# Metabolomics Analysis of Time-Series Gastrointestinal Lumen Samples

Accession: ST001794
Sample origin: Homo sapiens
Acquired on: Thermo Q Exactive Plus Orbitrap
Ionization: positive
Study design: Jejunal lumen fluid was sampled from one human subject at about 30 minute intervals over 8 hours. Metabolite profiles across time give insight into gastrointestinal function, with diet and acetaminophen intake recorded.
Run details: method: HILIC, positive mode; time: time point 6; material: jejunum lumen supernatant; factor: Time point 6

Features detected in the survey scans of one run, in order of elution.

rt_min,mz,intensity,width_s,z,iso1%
6.86,326.1091,5.9e5,3,1,12
6.86,100.1123,3.3e5,3,-,-
6.86,239.0770,3.2e5,3,-,-
6.86,129.1025,2.4e5,2,-,-
6.87,338.3429,1.7e5,6,1,37
6.87,295.1661,6.7e5,2,1,11
6.87,214.1502,4.0e5,2,-,-
6.87,273.0611,2.7e5,6,-,-
6.89,715.0657,2.7e5,6,-,-
6.90,711.0715,3.6e5,5,1,9
6.91,145.1087,1.2e6,3,1,6
6.91,83.0605,7.1e5,6,-,-
6.91,214.1458,5.9e5,3,-,-
6.91,214.0365,3.2e5,2,-,-
6.91,240.0723,2.0e5,4,-,-
6.91,717.0631,1.8e5,5,-,-
6.91,709.0749,1.6e5,5,-,-
6.92,139.1233,1.7e6,14,-,-
6.92,115.1233,6.9e5,6,-,-
6.93,450.1769,9.0e5,2,1,28
6.94,77.0388,1.6e6,31,-,-
6.94,102.1280,1.2e6,8,-,-
6.94,214.0332,6.4e5,5,1,12
6.94,400.0919,5.7e5,3,-,-
6.94,84.9114,5.5e5,4,-,-
6.94,158.1180,5.3e5,3,1,6
6.94,114.0916,4.5e5,9,-,-
6.94,158.0677,1.8e5,3,-,-
6.94,405.0474,1.8e5,2,-,-
6.95,354.1403,6.5e5,2,1,16
6.95,284.1348,5.7e5,2,-,-
6.95,354.1197,4.8e5,3,1,16
6.95,399.1772,4.7e5,2,-,-
6.95,142.0867,3.3e5,3,-,-
6.95,162.0553,2.6e5,3,-,-
6.95,86.9089,1.9e5,3,-,-
6.95,142.0041,1.6e5,5,-,-
6.95,122.0815,1.6e5,2,-,-
6.95,80.9480,1.9e5,4,-,-
6.95,511.3758,1.9e5,2,-,-
6.95,383.4005,1.6e5,3,-,-
6.96,115.1233,8.5e5,2,-,-
6.96,228.1967,1.7e5,8,-,-
6.97,118.0654,2.3e6,6,-,-
6.97,139.1233,2.1e6,2,-,-
6.97,75.1000,1.1e6,6,-,-
6.97,83.0606,7.0e5,7,1,5
6.97,88.1123,6.4e5,18,-,-
6.97,249.0618,2.3e5,2,-,-
6.98,194.1089,7.6e5,3,-,-
6.98,227.0797,2.8e5,3,-,-
6.98,431.3852,2.5e5,6,1,38
6.98,257.1119,2.3e5,3,-,-
6.98,211.1355,2.2e5,3,-,-
6.98,417.2382,2.2e5,1,-,-
6.99,196.1219,8.8e5,2,-,-
6.99,235.1299,6.7e5,2,1,12
6.99,399.2612,5.9e5,3,1,20
6.99,251.1042,2.7e5,2,-,-
6.99,425.2893,2.3e5,2,-,-
6.99,131.1183,2.2e6,3,1,6
7.00,402.2010,1.4e6,2,1,24
7.00,114.0917,8.3e5,6,1,4
7.00,72.0810,6.5e5,14,-,-
7.00,103.0545,6.1e5,3,-,-
7.00,424.2566,4.8e5,2,1,23
7.00,418.1751,3.5e5,3,1,31
7.00,263.1397,2.6e5,3,-,-
7.01,173.1307,2.2e6,2,-,-
7.01,438.2722,4.6e5,3,1,24
7.01,429.1379,4.5e5,3,1,20
7.01,425.2768,4.2e5,2,-,-
7.01,359.2298,3.0e5,2,-,-
7.01,109.0922,1.9e5,2,-,-
7.01,376.1011,1.7e5,3,-,-
7.01,381.2119,1.6e5,3,-,-
7.02,139.1234,2.1e6,4,-,-
7.02,308.1348,4.8e5,4,-,-
7.02,452.2134,3.8e5,2,-,-
7.02,263.0769,2.8e5,4,-,-
7.02,424.1824,1.8e5,2,-,-
7.02,332.2189,1.7e5,2,-,-
7.02,112.0508,2.3e6,2,1,4
7.02,75.1000,1.2e6,2,-,-
7.02,487.1797,7.7e5,2,-,-
7.02,266.0755,6.4e5,2,-,-
7.02,100.1123,5.4e5,9,-,-
7.02,141.1390,5.0e5,17,-,-
7.02,95.0494,4.1e5,18,1,7
7.02,317.0852,3.7e5,2,-,-
7.02,288.1310,2.8e5,2,-,-
7.03,302.1467,2.7e5,2,-,-
7.04,282.0496,8.5e5,2,1,9
7.04,333.0592,5.7e5,2,-,-
7.04,292.1750,2.5e5,2,-,-
7.04,415.1010,1.9e5,2,-,-
7.05,88.0759,2.3e6,6,-,-
7.05,118.0654,2.2e6,4,-,-
7.05,112.8960,9.5e5,2,-,-
7.05,114.8930,3.5e5,2,-,-
7.05,142.0042,1.6e5,8,-,-
7.06,60.0448,4.6e5,9,-,-
7.06,280.8193,3.4e5,3,-,-
7.06,282.8167,1.7e5,2,-,-
7.07,88.0759,2.3e6,1,-,-
7.08,75.0999,1.2e6,2,-,-
7.08,542.7328,7.1e5,4,-,-
7.08,374.8095,4.3e5,5,-,-
7.08,544.7311,3.6e5,4,-,-
7.09,156.0425,5.3e5,5,-,-
7.09,460.7693,2.8e5,4,-,-
7.09,626.6945,2.6e5,4,-,-
7.09,710.6559,2.2e5,3,-,-
7.09,794.6176,1.6e5,3,-,-
7.09,628.6928,1.6e5,4,-,-
7.10,252.0463,2.1e6,4,1,9
7.10,206.8865,1.1e6,5,-,-
7.10,458.7712,6.9e5,5,-,-
7.10,124.9230,5.3e5,4,-,-
7.10,189.0529,2.9e5,5,-,-
7.10,234.1261,2.2e5,4,-,-
7.11,208.8849,2.3e5,5,-,-
7.11,263.1397,2.0e5,2,-,-
7.13,208.0143,9.0e5,2,-,-
7.13,291.9759,1.8e5,2,-,-
7.14,118.0656,1.7e6,3,-,-
7.14,95.1532,3.9e5,3,-,-
7.14,106.0865,1.7e5,4,-,-
7.14,141.1588,1.2e6,3,-,-
7.14,218.0771,1.1e6,3,-,-
7.14,83.0606,5.9e5,6,-,-
7.14,302.0386,2.6e5,2,-,-
7.14,122.0634,2.2e5,2,-,-
7.14,220.0754,1.6e5,2,-,-
7.15,102.1280,1.4e6,9,-,-
7.15,424.2833,1.9e5,8,-,-
7.16,182.0583,1.0e6,2,1,8
7.16,72.0810,6.8e5,9,-,-
7.16,122.0637,4.9e5,2,-,-
7.16,191.0322,2.7e5,3,-,-
7.16,274.8742,1.7e5,5,-,-
7.17,115.1233,1.2e6,13,-,-
7.17,114.8930,2.2e5,4,-,-
7.18,118.0656,2.3e6,2,-,-
7.18,112.8960,7.1e5,5,-,-
7.18,202.1557,2.9e5,3,-,-
7.18,92.0372,1.8e5,2,-,-
7.19,116.1073,7.7e5,20,-,-
7.19,83.0606,5.5e5,2,-,-
7.19,142.0043,1.6e5,33,-,-
7.20,100.1123,5.8e5,12,1,7
7.20,258.1095,3.1e5,3,-,-
7.23,75.0936,1.6e5,15,-,-
7.25,88.1123,7.2e5,9,-,-
7.26,100.1123,6.5e5,14,-,-
7.26,214.0323,5.1e5,7,-,-
7.26,214.1504,4.0e5,5,-,-
7.26,431.3854,1.7e5,12,-,-
7.27,75.1000,1.8e6,15,-,-
7.27,130.0866,1.8e6,1,1,6
7.27,102.1280,1.5e6,7,-,-
7.27,229.1554,7.9e5,4,1,11
7.27,85.0286,2.4e5,3,-,-
7.28,206.1362,4.5e5,3,-,-
7.28,74.0940,3.0e5,4,-,-
7.28,74.0847,2.9e5,10,-,-
7.29,64.1030,2.0e5,1,-,-
7.29,176.1398,1.6e5,5,-,-
7.30,83.0606,5.7e5,10,-,-
7.30,126.1369,1.3e6,3,-,-
7.30,149.1251,4.7e5,3,-,-
7.30,66.1157,2.8e5,3,-,-
7.30,165.0991,2.5e5,3,-,-
7.30,171.1806,1.9e5,2,-,-
7.31,185.1964,1.5e6,4,-,-
7.31,102.1280,1.4e6,2,-,-
7.31,214.0360,3.5e5,4,-,-
7.31,176.0663,1.9e5,3,-,-
7.31,317.0851,1.6e5,4,-,-
7.32,369.1166,6.3e5,3,-,-
7.32,385.0905,4.0e5,2,-,-
7.33,115.1233,1.5e6,7,-,-
7.33,141.1587,1.2e6,2,-,-
7.33,115.0869,5.9e5,2,-,-
7.33,95.1532,4.3e5,3,-,-
7.33,186.1292,3.9e5,3,-,-
7.33,287.0745,1.6e5,3,-,-
7.33,88.0759,2.3e6,6,-,-
7.33,322.0556,2.3e5,2,-,-
7.33,122.0815,1.7e5,5,-,-
7.34,116.1073,9.3e5,6,-,-
7.34,284.0998,3.9e5,2,-,-
7.34,456.2828,3.5e5,3,1,11
7.34,60.0447,3.3e5,18,-,-
7.34,306.0816,2.4e5,2,-,-
7.34,152.0572,1.9e5,2,-,-
7.36,118.0654,2.0e6,9,-,-
7.37,62.0603,1.2e6,1,-,-
7.37,144.1023,5.1e5,3,-,-
7.39,229.1554,9.5e5,6,1,13
7.39,224.1136,3.5e5,3,-,-
7.39,115.1233,1.7e6,18,-,-
7.39,74.1080,3.6e5,5,-,-
7.39,246.0956,3.2e5,4,-,-
7.40,129.1217,1.3e6,1,1,12
7.41,116.1073,1.0e6,4,-,-
7.41,118.0654,1.8e6,5,-,-
7.41,112.0952,4.5e5,5,-,-
7.41,260.1519,2.4e5,26,-,-
7.42,129.1217,2.2e6,3,1,7
7.42,317.0853,2.8e5,3,-,-
7.43,214.1471,5.4e5,15,1,10
7.44,102.1280,1.6e6,23,-,-
7.44,72.0810,8.3e5,15,1,9
7.46,87.0919,3.3e5,24,-,-
7.46,116.1266,1.6e5,19,-,-
7.49,118.0654,1.8e6,8,-,-
7.49,88.1123,6.7e5,2,1,6
7.49,135.1019,5.2e5,77,-,-
7.49,74.0944,4.6e5,10,-,-
7.50,74.1079,3.5e5,5,-,-
7.50,217.1551,3.3e5,3,-,-
7.54,150.0588,7.4e5,3,-,-
7.54,182.0793,7.0e5,3,-,-
7.54,157.1028,3.2e5,3,-,-
7.55,160.0373,1.3e6,3,1,7
7.55,141.0824,5.0e5,3,-,-
7.55,202.0733,3.6e5,3,-,-
7.55,112.1034,1.9e5,3,-,-
7.57,118.0657,1.6e6,2,-,-
7.57,70.0654,9.3e5,12,-,-
7.57,214.1496,4.0e5,3,-,-
7.57,87.0919,2.5e5,3,-,-
7.58,106.0866,5.7e5,3,-,-
7.58,237.1242,1.7e5,3,-,-
7.59,117.1389,5.1e5,27,-,-
7.60,116.1073,1.1e6,3,-,-
7.60,214.1450,4.0e5,2,-,-
7.61,70.0654,1.1e6,3,-,-
7.61,86.0603,1.8e5,3,-,-
7.61,80.9481,1.7e5,20,-,-
7.62,333.0594,3.9e5,3,1,8
7.62,340.1615,2.7e5,3,-,-
7.62,458.0106,2.4e5,11,-,-
7.63,214.0318,4.9e5,16,-,-
7.63,214.1093,1.7e5,10,-,-
7.63,214.0344,4.0e5,13,-,-
7.63,247.0796,2.3e5,3,-,-
7.63,278.1718,1.8e5,2,-,-
7.64,118.0657,1.7e6,2,-,-
7.64,255.0964,3.5e5,2,-,-
7.64,215.1034,2.3e5,3,-,-
7.65,205.0573,1.1e6,10,1,7
7.65,399.1274,3.1e5,3,-,-
7.65,194.1182,2.0e6,16,-,-
7.65,414.0466,4.1e5,11,-,-
7.65,345.9968,1.6e5,8,-,-
7.66,383.1171,1.7e6,9,1,13
7.66,70.0654,1.4e6,4,-,-
7.66,214.1482,4.9e5,7,-,-
7.66,223.1084,2.9e5,2,-,-
7.67,219.0272,1.8e6,11,1,7
7.67,145.0500,2.7e5,11,-,-
7.70,180.0871,9.7e5,10,1,7
7.70,87.0919,2.7e5,14,-,-
7.70,293.0576,1.8e5,2,-,-
7.70,70.0654,1.5e6,3,1,6
7.70,116.1073,1.2e6,7,-,-
7.70,117.1389,6.9e5,8,-,-
7.70,85.0286,3.7e5,10,-,-
7.70,271.0755,3.4e5,2,-,-
7.71,202.9981,3.1e5,4,-,-
7.71,287.0745,2.1e5,7,-,-
7.71,371.1546,1.8e5,2,-,-
7.72,118.0654,1.4e6,5,-,-
7.72,246.0957,7.2e5,3,-,-
7.72,324.0148,1.9e5,12,-,-
7.73,282.9966,2.0e5,13,-,-
7.73,198.0979,4.9e5,9,-,-
7.73,127.0393,2.1e5,7,-,-
7.73,80.9481,1.7e5,6,-,-
7.75,180.0497,9.8e5,8,-,-
7.75,140.0686,9.4e5,14,-,-
7.75,88.1123,8.4e5,110,-,-
7.75,187.1194,5.2e5,3,-,-
7.75,291.1058,3.6e5,3,-,-
7.75,244.0801,3.5e5,14,-,-
7.75,202.0692,3.5e5,5,-,-
7.75,158.0677,2.7e5,8,-,-
7.75,69.0450,2.3e5,28,-,-
7.75,305.0852,2.2e5,2,-,-
7.75,233.0639,1.7e5,9,-,-
7.76,203.1396,2.9e5,11,-,-
7.77,115.1233,1.9e6,15,-,-
7.77,70.0653,2.1e6,7,-,-
7.77,90.9768,6.3e5,4,-,-
7.78,116.1073,1.5e6,7,1,7
7.78,102.1280,1.5e6,8,-,-
7.78,225.0353,3.0e5,7,-,-
7.78,221.0430,2.3e5,2,-,-
7.78,97.0763,1.8e5,7,-,-
7.80,80.1311,2.3e6,1,-,-
7.80,215.1395,6.1e5,6,-,-
7.80,214.1491,4.0e5,4,-,-
7.80,205.0169,3.4e5,3,-,-
7.83,64.0161,1.4e6,3,-,-
7.83,77.1092,8.1e5,10,-,-
7.83,146.1179,1.8e5,5,-,-
7.84,162.1129,1.9e6,7,-,-
7.84,189.1248,3.0e5,11,-,-
7.85,118.0654,1.5e6,3,-,-
7.85,140.0685,7.6e5,9,-,-
7.85,116.0709,4.0e5,10,-,-
7.86,122.1086,1.2e6,10,-,-
7.86,702.8650,6.2e5,9,-,-
7.86,306.0759,5.8e5,5,-,-
7.86,770.8529,5.5e5,7,-,-
7.86,477.0190,5.3e5,11,-,-
7.86,124.1182,5.1e5,9,-,-
7.86,241.1554,4.9e5,18,-,-
7.86,838.8407,4.0e5,9,-,-
7.86,162.0506,2.9e5,4,-,-
7.86,238.0885,2.9e5,6,-,-
7.86,104.0708,1.8e5,5,-,-
7.86,168.1579,1.7e5,4,-,-
7.86,147.0656,1.7e5,2,-,-
7.86,204.2619,1.7e5,4,-,-
7.87,64.0161,2.2e6,4,-,-
7.87,430.9147,2.2e6,7,1,10
7.87,294.9397,2.1e6,4,-,-
7.87,170.1007,1.8e6,5,1,7
7.87,498.9023,1.4e6,9,1,5
7.87,183.0868,1.1e6,7,1,5
7.87,295.0384,1.0e6,6,1,14
7.87,566.8900,9.7e5,10,-,-
7.87,634.8778,6.7e5,10,-,-
7.87,341.0439,6.4e5,7,-,-
7.87,167.0788,5.6e5,5,-,-
7.87,173.0789,3.4e5,11,-,-
7.87,304.0598,2.6e5,4,-,-
7.87,255.1012,2.5e5,4,-,-
7.87,125.1305,2.5e5,7,-,-
7.87,166.1287,2.1e5,7,-,-
7.87,125.0213,2.1e5,2,-,-
7.87,184.0949,1.9e5,6,-,-
7.87,218.1519,5.5e5,7,1,22
7.87,167.1357,3.9e5,7,-,-
7.87,220.1679,3.5e5,6,-,-
7.87,277.0986,1.9e5,4,-,-
7.88,185.1153,2.5e5,6,-,-
7.88,182.0819,2.5e5,10,-,-
7.89,345.1301,1.6e5,7,-,-
7.89,205.8808,1.6e5,3,-,-
7.90,118.0654,2.2e6,4,-,-
7.90,72.0810,1.2e6,7,-,-
7.90,86.0966,1.7e5,2,-,-
7.90,431.0135,2.8e5,11,-,-
7.90,165.0763,2.2e5,6,-,-
7.90,219.1345,2.2e5,3,-,-
7.91,214.1502,5.0e5,2,-,-
7.91,205.1253,4.6e5,2,-,-
7.91,214.0361,4.4e5,5,-,-
7.91,205.0180,4.3e5,3,-,-
7.91,129.0549,2.9e5,6,-,-
7.91,205.0867,2.4e5,6,-,-
7.92,277.0902,1.0e6,4,1,7
7.93,114.0917,9.9e5,28,-,-
7.93,95.0494,4.2e5,44,-,-
7.94,205.0777,6.1e5,10,-,-
7.97,72.0810,1.7e6,2,-,-
7.97,134.1179,7.3e5,26,-,-
7.97,83.0606,6.4e5,37,-,-
7.97,98.0967,4.8e5,28,-,-
7.97,144.1387,3.3e5,29,-,-
7.97,75.0936,2.8e5,23,-,-
7.97,221.0431,1.7e5,3,-,-
7.97,142.1424,1.6e5,15,-,-
7.98,141.0662,2.2e6,2,1,7
7.98,102.1280,1.9e6,10,-,-
7.98,214.1023,1.1e6,95,1,12
7.98,97.0763,2.5e5,17,-,-
7.98,214.1127,1.8e5,8,-,-
7.98,242.1030,1.6e5,2,-,-
7.99,167.1547,9.9e5,79,-,-
7.99,156.1500,4.7e5,38,-,-
7.99,169.1704,4.1e5,69,-,-
7.99,214.1092,2.4e5,11,-,-
7.99,118.1229,2.3e5,19,-,-
7.99,216.9234,1.5e5,6,-,-
8.00,72.0810,2.0e6,4,1,5
8.00,114.0917,1.4e6,4,-,-
8.00,214.0321,5.2e5,13,-,-
8.01,182.1658,2.0e6,17,1,12
8.01,184.1814,1.9e6,31,1,12
8.01,117.1389,1.0e6,20,-,-
8.01,100.1123,9.1e5,13,-,-
8.01,143.1547,6.5e5,31,1,14
8.01,145.1703,1.3e6,16,-,-
8.01,233.0639,4.8e5,4,-,-
8.01,213.1243,3.3e5,8,1,11
